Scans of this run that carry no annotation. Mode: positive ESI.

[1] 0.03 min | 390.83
[148.89 = 100; 166.62 = 43; 260.39 = 23; 278.64 = 62]

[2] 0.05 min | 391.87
[112.66 = 6; 148.89 = 77; 166.65 = 33; 260.34 = 58; 278.65 = 100]

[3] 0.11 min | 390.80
[148.84 = 100; 166.67 = 49; 260.42 = 14; 278.65 = 71]

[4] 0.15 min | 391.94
[112.45 = 5; 148.89 = 87; 166.68 = 29; 259.29 = 4; 260.35 = 50; 278.66 = 100]

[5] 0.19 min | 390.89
[112.57 = 5; 148.85 = 100; 166.68 = 45; 260.38 = 18; 278.68 = 83]

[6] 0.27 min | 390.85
[148.89 = 100; 166.62 = 49; 260.40 = 20; 278.66 = 83]

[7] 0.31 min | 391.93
[112.52 = 6; 148.88 = 74; 166.66 = 32; 259.64 = 6; 260.41 = 43; 278.61 = 100]

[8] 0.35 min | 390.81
[148.88 = 100; 166.66 = 48; 260.42 = 15; 278.60 = 77]

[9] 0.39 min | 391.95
[112.65 = 4; 148.89 = 73; 166.67 = 31; 259.43 = 4; 260.42 = 44; 278.66 = 100]

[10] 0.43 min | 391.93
[112.59 = 4; 148.87 = 88; 166.67 = 42; 260.38 = 52; 278.02 = 9; 278.68 = 100]

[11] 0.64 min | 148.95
[57.73 = 2; 119.96 = 1; 120.99 = 1; 130.77 = 3; 132.58 = 1; 139.92 = 1; 148.83 = 100]

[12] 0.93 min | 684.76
[284.51 = 4; 354.78 = 12; 358.36 = 15; 359.55 = 6; 428.20 = 6; 428.80 = 100; 429.77 = 18]

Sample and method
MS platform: LCQ Advantage
Study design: Pseudomonas aeruginosa PA14 was grown with or without the bile acid taurolithocholic acid (TLCA) to see how it alters specialized metabolism. Extracts were separated into fractions A-G and analysed by tandem MS, with media-only and media plus TLCA controls.
Preparation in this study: Culture extracts fractionated into seven fractions (A-G), each run in triplicate; LC-MS/MS on an LCQ Advantage ion trap.
Run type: medium control
Treatment: taurolithocholic acid (TLCA)
Dataset: Biofilm inhibitor taurolithocholic acid alters colony morphology, specialized metabolism, and virulence of Pseudomonas aeruginosa
